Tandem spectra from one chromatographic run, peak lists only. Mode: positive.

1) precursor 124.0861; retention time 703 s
{"masses": [80.050, 92.949, 97.075, 107.057, 115.962, 124.086],
 "heights": [12, 15, 21, 15, 23, 999]}

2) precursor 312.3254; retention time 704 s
{"masses": [106.063, 125.131, 130.129, 137.059, 137.126, 152.081, 153.132, 155.008, 190.094, 205.017, 210.057, 231.115, 237.111, 245.227, 246.233, 260.100, 263.185, 267.261, 271.286, 310.048, 310.235],
 "heights": [769, 640, 615, 640, 999, 615, 845, 410, 691, 435, 743, 487, 666, 563, 384, 615, 922, 410, 410, 615, 435]}

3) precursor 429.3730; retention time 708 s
{"masses": [95.085, 99.978, 121.109, 133.098, 134.103, 137.069, 147.115, 149.094, 151.150, 156.096, 159.073, 162.107, 165.180, 175.110, 227.190, 230.150, 239.177, 239.197, 240.119, 290.302, 326.809, 331.292, 331.318, 355.336, 357.863, 384.274, 389.331, 393.376, 407.793, 411.371, 411.384, 412.374, 426.352, 427.305, 427.403, 429.376],
 "heights": [40, 36, 42, 33, 33, 35, 35, 35, 82, 36, 36, 42, 39, 102, 58, 57, 37, 37, 33, 43, 37, 57, 37, 35, 54, 35, 35, 68, 44, 43, 57, 62, 36, 125, 53, 999]}

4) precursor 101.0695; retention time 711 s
{"masses": [91.503, 98.005, 101.069],
 "heights": [87, 95, 999]}

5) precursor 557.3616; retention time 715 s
{"masses": [120.083, 151.085, 158.961, 171.140, 177.054, 183.114, 218.137, 225.045, 231.087, 260.298, 265.272, 273.208, 278.833, 289.153, 297.086, 351.158, 352.162, 365.193, 371.113, 394.033, 406.182, 418.950, 420.227, 421.224, 486.378, 505.127, 507.096, 509.428, 521.363, 532.689, 554.378, 554.484, 555.362, 555.411, 555.831, 557.361],
 "heights": [56, 86, 78, 73, 59, 81, 64, 122, 73, 78, 76, 56, 88, 81, 61, 147, 73, 61, 98, 64, 69, 73, 61, 64, 61, 71, 78, 61, 69, 61, 64, 137, 76, 110, 83, 999]}

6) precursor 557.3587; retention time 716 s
{"masses": [128.955, 130.064, 132.902, 152.993, 159.099, 176.942, 229.048, 230.073, 235.234, 257.223, 257.256, 290.254, 295.161, 297.116, 299.209, 337.119, 351.160, 352.169, 353.004, 353.183, 377.175, 405.229, 409.241, 418.209, 419.212, 420.227, 420.274, 489.297, 501.365, 507.201, 519.468, 554.369, 554.480, 555.368, 555.513, 557.363],
 "heights": [75, 75, 114, 78, 114, 94, 91, 81, 81, 94, 133, 85, 111, 114, 94, 78, 104, 78, 78, 107, 169, 88, 88, 169, 221, 241, 107, 163, 98, 85, 111, 98, 98, 114, 94, 999]}

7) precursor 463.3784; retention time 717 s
{"masses": [85.102, 121.076, 121.104, 123.077, 135.083, 139.008, 139.072, 167.063, 169.150, 177.164, 183.050, 183.125, 187.111, 197.149, 203.088, 220.146, 241.071, 251.206, 270.984, 323.150, 328.998, 342.665, 347.120, 347.336, 373.308, 375.362, 406.845, 417.379, 431.299, 445.186, 445.373, 446.370, 460.415, 461.286, 461.411, 463.380],
 "heights": [49, 49, 53, 75, 53, 75, 132, 75, 57, 45, 45, 47, 63, 47, 51, 83, 45, 51, 55, 55, 65, 67, 47, 151, 71, 65, 49, 65, 61, 45, 329, 85, 59, 98, 63, 999]}

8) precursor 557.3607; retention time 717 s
{"masses": [81.072, 95.067, 117.036, 164.106, 208.068, 209.128, 230.148, 251.151, 275.842, 283.924, 296.106, 299.052, 300.294, 301.073, 317.207, 321.181, 325.310, 337.136, 350.141, 356.255, 363.276, 380.307, 419.225, 420.217, 420.250, 441.415, 455.117, 482.196, 489.300, 512.329, 539.409, 540.491, 554.417, 555.347, 555.446, 557.365],
 "heights": [58, 58, 60, 65, 54, 51, 60, 63, 121, 54, 47, 85, 47, 47, 83, 56, 60, 54, 85, 56, 51, 49, 98, 123, 127, 58, 47, 49, 130, 49, 83, 139, 65, 132, 107, 999]}

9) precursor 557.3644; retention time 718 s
{"masses": [143.106, 165.089, 202.101, 208.163, 237.218, 242.848, 247.863, 251.206, 263.262, 269.121, 272.126, 275.095, 276.271, 282.055, 295.180, 296.257, 298.273, 315.870, 352.152, 355.075, 375.262, 419.222, 420.223, 485.746, 488.276, 491.328, 536.414, 539.369, 543.358, 554.286, 554.425, 554.492, 554.845, 555.365, 555.410, 557.362],
 "heights": [137, 77, 66, 66, 74, 77, 69, 83, 92, 72, 89, 66, 66, 72, 72, 120, 123, 69, 80, 80, 74, 266, 140, 69, 143, 80, 89, 80, 72, 69, 186, 92, 97, 146, 146, 999]}

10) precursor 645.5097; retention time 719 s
{"masses": [111.118, 149.133, 173.073, 243.242, 261.225, 262.886, 266.118, 287.213, 307.269, 315.194, 321.236, 347.256, 348.157, 348.284, 351.154, 356.164, 367.171, 461.321, 464.290, 476.434, 508.502, 509.500, 509.535, 533.141, 561.514, 577.920, 585.486, 602.689, 613.543, 641.468, 642.393, 642.481, 643.509, 643.548, 643.664, 645.510],
 "heights": [27, 24, 26, 29, 24, 23, 26, 31, 21, 24, 20, 129, 21, 23, 24, 28, 21, 22, 24, 24, 147, 37, 21, 24, 24, 26, 27, 23, 24, 20, 34, 97, 77, 35, 35, 999]}

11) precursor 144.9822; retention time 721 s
{"masses": [103.049, 104.043, 116.852, 116.967, 117.018, 117.957, 117.979, 121.937, 121.966, 122.960, 123.965, 127.975, 129.027, 131.966, 133.961, 144.984],
 "heights": [58, 165, 27, 41, 36, 63, 133, 78, 810, 49, 196, 46, 80, 218, 53, 999]}

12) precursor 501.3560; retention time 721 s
{"masses": [101.076, 104.008, 107.963, 119.085, 123.941, 138.036, 138.910, 153.062, 168.032, 170.986, 198.027, 242.847, 253.880, 282.284, 298.852, 330.853, 363.248, 375.289, 376.293, 419.421, 439.357, 443.242, 446.375, 452.478, 454.335, 459.336, 477.162, 480.345, 484.368, 498.258, 498.341, 498.486, 499.254, 499.323, 499.390, 501.354],
 "heights": [35, 24, 18, 28, 20, 40, 25, 22, 24, 57, 30, 22, 22, 18, 22, 23, 25, 99, 73, 22, 24, 21, 22, 20, 22, 19, 19, 23, 37, 20, 19, 102, 19, 51, 22, 999]}

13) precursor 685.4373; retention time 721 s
{"masses": [89.105, 124.086, 163.112, 173.098, 173.136, 182.022, 184.076, 185.076, 194.081, 204.081, 206.140, 215.057, 241.208, 286.207, 289.018, 296.181, 310.246, 311.117, 323.000, 339.212, 352.205, 364.316, 478.503, 505.353, 516.339, 522.287, 542.488, 555.333, 611.222, 654.511, 681.488, 682.199, 682.468, 683.445, 683.508, 685.436],
 "heights": [86, 94, 68, 68, 71, 77, 999, 120, 74, 88, 131, 71, 88, 77, 91, 74, 86, 71, 94, 80, 74, 74, 86, 86, 74, 88, 126, 88, 91, 71, 74, 86, 117, 180, 285, 854]}

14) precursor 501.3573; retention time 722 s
{"masses": [109.026, 121.025, 137.062, 149.021, 161.060, 173.084, 177.020, 190.904, 192.875, 204.013, 205.022, 216.924, 236.934, 244.847, 257.097, 285.850, 300.296, 319.168, 319.720, 357.291, 358.286, 375.283, 377.293, 387.372, 404.320, 447.774, 457.366, 475.112, 483.257, 485.400, 498.238, 498.378, 498.472, 499.367, 499.475, 501.356],
 "heights": [25, 27, 33, 48, 31, 46, 25, 23, 23, 27, 29, 22, 29, 24, 25, 39, 28, 33, 25, 24, 22, 137, 31, 23, 22, 29, 24, 36, 29, 29, 46, 30, 25, 53, 31, 999]}

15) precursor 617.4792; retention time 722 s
{"masses": [83.082, 99.080, 113.059, 123.111, 127.108, 137.120, 139.109, 147.117, 161.052, 176.107, 197.107, 216.139, 223.148, 242.159, 243.106, 253.141, 263.238, 287.007, 309.161, 313.140, 319.229, 320.235, 356.323, 378.171, 410.323, 463.251, 477.190, 575.398, 576.363, 598.872, 599.519, 614.384, 615.371, 615.472, 615.529, 617.471],
 "heights": [53, 59, 59, 66, 72, 59, 55, 55, 75, 96, 64, 59, 68, 57, 64, 55, 64, 55, 72, 70, 162, 110, 64, 83, 64, 59, 68, 55, 55, 61, 75, 61, 112, 213, 81, 999]}

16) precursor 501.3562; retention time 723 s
{"masses": [95.082, 107.083, 121.099, 134.100, 142.979, 159.113, 166.939, 218.915, 230.944, 277.190, 326.802, 351.958, 361.276, 375.285, 377.286, 395.238, 397.388, 430.910, 461.037, 461.339, 480.277, 485.302, 485.435, 486.070, 498.257, 498.324, 498.452, 498.814, 499.382, 499.745, 501.357],
 "heights": [24, 23, 53, 24, 18, 14, 17, 29, 24, 16, 11, 15, 38, 105, 17, 25, 19, 19, 25, 30, 16, 18, 31, 13, 15, 16, 17, 18, 43, 10, 999]}

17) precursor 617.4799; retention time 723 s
{"masses": [83.081, 124.997, 129.068, 132.094, 149.104, 154.110, 165.127, 175.034, 177.174, 184.071, 189.008, 206.872, 219.147, 220.175, 248.904, 264.184, 294.909, 297.158, 308.023, 312.663, 317.285, 321.225, 333.217, 361.236, 362.288, 403.356, 467.129, 471.040, 489.386, 596.555, 598.424, 602.465, 614.539, 614.994, 615.477, 617.473],
 "heights": [59, 59, 63, 50, 70, 96, 59, 54, 70, 59, 56, 63, 76, 59, 54, 56, 50, 74, 67, 56, 50, 87, 59, 85, 54, 50, 56, 54, 56, 52, 59, 56, 65, 70, 130, 999]}

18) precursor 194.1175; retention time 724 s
{"masses": [135.045, 150.989, 194.119],
 "heights": [106, 102, 999]}

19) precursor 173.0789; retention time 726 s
{"masses": [116.970, 132.101, 133.926, 171.111, 173.078],
 "heights": [103, 50, 60, 114, 999]}

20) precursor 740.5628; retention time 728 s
{"masses": [87.044, 109.068, 133.107, 159.102, 175.137, 184.074, 189.166, 223.945, 232.137, 263.197, 286.197, 292.202, 293.172, 306.274, 309.300, 324.801, 326.278, 379.132, 403.296, 453.336, 477.271, 505.349, 572.436, 576.207, 578.521, 592.673, 638.404, 641.499, 673.545, 703.620, 730.379, 737.442, 737.527, 738.547, 740.564],
 "heights": [27, 17, 18, 20, 18, 101, 18, 19, 28, 18, 24, 19, 32, 20, 43, 16, 20, 21, 16, 18, 39, 17, 24, 17, 18, 25, 25, 20, 17, 22, 16, 25, 94, 423, 999]}

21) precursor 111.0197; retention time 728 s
{"masses": [78.997, 79.994, 88.004, 89.000, 93.001, 97.006, 97.996, 100.011, 101.008, 106.015, 109.018],
 "heights": [712, 169, 261, 205, 164, 999, 118, 143, 138, 430, 359]}

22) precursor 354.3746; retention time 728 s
{"masses": [89.061, 106.064, 143.105, 159.206, 204.019, 218.914, 230.144, 244.006, 247.067, 284.299, 285.298, 297.130, 314.865, 347.310, 351.839, 352.147, 352.369, 354.377],
 "heights": [36, 32, 23, 32, 31, 24, 36, 28, 31, 270, 48, 35, 24, 44, 44, 30, 47, 999]}

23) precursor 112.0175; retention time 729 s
{"masses": [80.995, 84.042, 84.993, 89.001, 97.009, 98.006, 99.000, 106.014, 106.996, 107.011, 109.019, 109.070, 110.014],
 "heights": [117, 100, 72, 133, 999, 383, 147, 50, 100, 58, 502, 103, 64]}

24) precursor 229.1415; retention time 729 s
{"masses": [119.977, 127.961, 127.989, 141.982, 145.090, 182.898, 184.894, 186.975, 188.981, 190.126, 211.121, 229.139],
 "heights": [180, 92, 79, 74, 116, 88, 111, 120, 65, 92, 125, 999]}

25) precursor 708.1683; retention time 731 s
{"masses": [184.074, 223.065, 225.047, 226.042, 241.101, 285.010, 299.074, 299.270, 301.045, 305.033, 313.289, 343.231, 355.071, 356.075, 357.071, 358.061, 359.055, 361.020, 362.024, 372.099, 373.103, 374.097, 375.099, 395.345, 410.104, 430.080, 446.117, 447.118, 566.550, 607.381, 669.563, 705.469, 705.509, 706.479, 706.548, 708.173],
 "heights": [76, 56, 85, 40, 57, 76, 65, 55, 84, 41, 46, 50, 68, 105, 139, 52, 57, 43, 89, 77, 48, 50, 59, 50, 43, 52, 63, 48, 62, 49, 43, 52, 78, 56, 41, 999]}

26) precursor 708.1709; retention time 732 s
{"masses": [101.058, 106.071, 207.034, 223.059, 225.045, 226.049, 227.038, 228.048, 239.237, 269.000, 283.058, 285.019, 287.005, 297.077, 299.069, 317.124, 342.022, 355.076, 356.072, 356.930, 357.068, 358.064, 369.324, 371.075, 372.115, 373.065, 373.104, 374.096, 432.088, 705.214, 705.463, 705.496, 706.476, 706.529, 706.556, 708.170],
 "heights": [39, 37, 49, 53, 38, 68, 57, 44, 52, 60, 53, 49, 40, 39, 76, 58, 61, 88, 87, 63, 104, 115, 46, 65, 75, 46, 83, 122, 42, 79, 50, 73, 55, 47, 45, 999]}

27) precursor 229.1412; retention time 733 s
{"masses": [145.891, 145.953, 163.967, 166.982, 184.890, 186.949, 186.978, 188.908, 204.989, 205.019, 229.142],
 "heights": [98, 83, 90, 145, 76, 101, 217, 58, 76, 94, 999]}

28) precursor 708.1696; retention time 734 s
{"masses": [102.129, 131.084, 168.057, 172.094, 179.083, 184.072, 209.014, 223.056, 266.285, 285.999, 298.086, 299.064, 300.063, 313.276, 326.038, 355.065, 356.064, 372.126, 373.102, 376.087, 430.111, 432.078, 463.257, 467.300, 619.355, 639.423, 675.418, 686.348, 704.505, 704.551, 705.503, 706.473, 706.534, 706.574, 706.653, 708.172],
 "heights": [89, 86, 144, 103, 92, 100, 108, 80, 78, 75, 117, 178, 78, 122, 94, 211, 97, 80, 172, 86, 97, 83, 89, 92, 80, 92, 86, 80, 130, 105, 236, 166, 103, 150, 94, 999]}

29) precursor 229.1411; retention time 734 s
{"masses": [82.944, 83.079, 129.970, 134.975, 184.892, 186.990, 204.995, 229.143],
 "heights": [35, 111, 88, 38, 64, 82, 73, 999]}

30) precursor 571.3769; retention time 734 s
{"masses": [90.975, 137.062, 191.179, 241.202, 250.251, 250.869, 264.738, 273.185, 298.174, 299.260, 313.141, 349.180, 361.192, 363.198, 365.165, 398.266, 401.250, 401.325, 405.189, 419.962, 433.238, 434.244, 449.062, 468.261, 469.251, 482.837, 485.366, 488.327, 535.217, 567.864, 568.436, 568.473, 568.524, 568.553, 569.449, 571.377],
 "heights": [79, 63, 46, 63, 50, 56, 48, 46, 54, 48, 61, 67, 58, 50, 121, 52, 46, 56, 50, 58, 121, 138, 56, 52, 48, 65, 50, 56, 46, 54, 65, 106, 67, 69, 117, 999]}

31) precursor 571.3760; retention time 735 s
{"masses": [103.055, 123.042, 151.149, 177.057, 186.943, 201.165, 207.057, 226.960, 234.086, 236.072, 261.083, 264.270, 293.209, 295.089, 302.264, 305.970, 311.126, 317.059, 328.311, 356.298, 365.165, 375.343, 381.211, 390.380, 419.257, 433.240, 435.236, 502.436, 503.318, 518.741, 550.226, 568.464, 569.411, 569.495, 569.559, 571.380],
 "heights": [64, 66, 64, 97, 83, 77, 80, 138, 72, 69, 89, 155, 69, 77, 86, 75, 66, 66, 108, 122, 108, 77, 86, 72, 72, 224, 86, 80, 147, 75, 77, 116, 185, 86, 77, 999]}

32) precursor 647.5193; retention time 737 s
{"masses": [82.943, 131.087, 165.093, 166.092, 177.063, 185.143, 202.077, 214.120, 217.072, 218.933, 243.909, 264.267, 265.284, 266.261, 296.299, 300.023, 301.146, 321.230, 349.270, 350.282, 365.268, 382.181, 421.384, 461.148, 509.454, 535.544, 610.191, 628.499, 629.437, 643.586, 644.481, 644.564, 644.991, 645.453, 645.506, 647.523],
 "heights": [21, 44, 21, 24, 24, 28, 27, 21, 26, 30, 23, 22, 24, 28, 38, 24, 24, 39, 67, 34, 70, 24, 23, 21, 63, 22, 23, 22, 23, 21, 45, 38, 24, 89, 999, 750]}

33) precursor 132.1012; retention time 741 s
{"masses": [86.095, 87.097, 97.007, 100.012, 103.952, 106.014, 109.019, 117.044, 121.963, 122.965, 123.948, 132.101],
 "heights": [568, 66, 21, 26, 26, 25, 21, 15, 94, 36, 15, 999]}

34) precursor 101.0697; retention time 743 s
{"masses": [89.499, 91.503, 101.070],
 "heights": [30, 44, 999]}

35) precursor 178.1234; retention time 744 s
{"masses": [104.993, 119.045, 120.047, 152.071, 153.932, 155.935, 155.970, 161.064, 178.124],
 "heights": [91, 224, 175, 72, 110, 80, 49, 99, 999]}

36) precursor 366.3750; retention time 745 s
{"masses": [81.068, 100.114, 107.066, 119.085, 128.104, 135.114, 141.092, 149.131, 150.141, 156.147, 162.904, 184.167, 198.180, 209.994, 227.036, 235.898, 247.240, 252.873, 253.142, 293.111, 293.284, 308.042, 325.339, 328.911, 349.349, 350.354, 359.236, 361.139, 364.180, 366.376],
 "heights": [48, 101, 66, 66, 77, 54, 64, 41, 54, 46, 43, 35, 72, 35, 58, 41, 62, 79, 48, 37, 27, 77, 33, 68, 190, 79, 37, 33, 39, 999]}

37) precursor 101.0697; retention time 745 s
{"masses": [83.088, 86.903, 88.001, 98.006, 101.070],
 "heights": [48, 40, 40, 70, 999]}

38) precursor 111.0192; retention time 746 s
{"masses": [78.998, 87.975, 88.002, 89.001, 97.010, 98.005, 100.079, 101.009, 106.017, 107.013, 108.988, 109.018],
 "heights": [79, 148, 397, 227, 999, 129, 98, 163, 257, 87, 155, 250]}

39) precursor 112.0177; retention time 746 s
{"masses": [76.994, 78.996, 88.002, 89.000, 90.000, 97.007, 98.006, 100.012, 101.012, 106.013, 107.011, 109.014, 110.015],
 "heights": [151, 68, 999, 406, 135, 999, 911, 921, 203, 385, 494, 463, 166]}

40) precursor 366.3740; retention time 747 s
{"masses": [83.084, 84.079, 97.102, 109.102, 111.118, 125.131, 135.119, 137.136, 139.113, 140.904, 156.139, 165.052, 184.868, 191.899, 198.120, 200.854, 219.214, 232.088, 252.856, 254.253, 258.158, 264.082, 282.250, 301.987, 314.732, 331.271, 344.244, 346.213, 349.316, 349.349, 350.354, 352.720, 364.147, 364.245, 364.358, 366.377],
 "heights": [38, 70, 42, 49, 53, 49, 45, 144, 59, 49, 53, 38, 40, 57, 51, 42, 38, 38, 49, 91, 51, 70, 49, 40, 76, 42, 68, 38, 85, 87, 81, 40, 53, 45, 51, 999]}

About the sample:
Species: Mus musculus
Acquired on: maXis
Preparation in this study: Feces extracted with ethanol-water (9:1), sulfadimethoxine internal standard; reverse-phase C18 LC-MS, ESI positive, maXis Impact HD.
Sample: extract: ethanol-water (9:1); method: reverse phase C18, ESI positive, maXis Impact HD; time: 11 months; material: feces; treatment: normal chow diet; genotype: Iga knockout; antibiotics: none; health: NASH, adenomas, no IgA; strain: C57Bl/6
Data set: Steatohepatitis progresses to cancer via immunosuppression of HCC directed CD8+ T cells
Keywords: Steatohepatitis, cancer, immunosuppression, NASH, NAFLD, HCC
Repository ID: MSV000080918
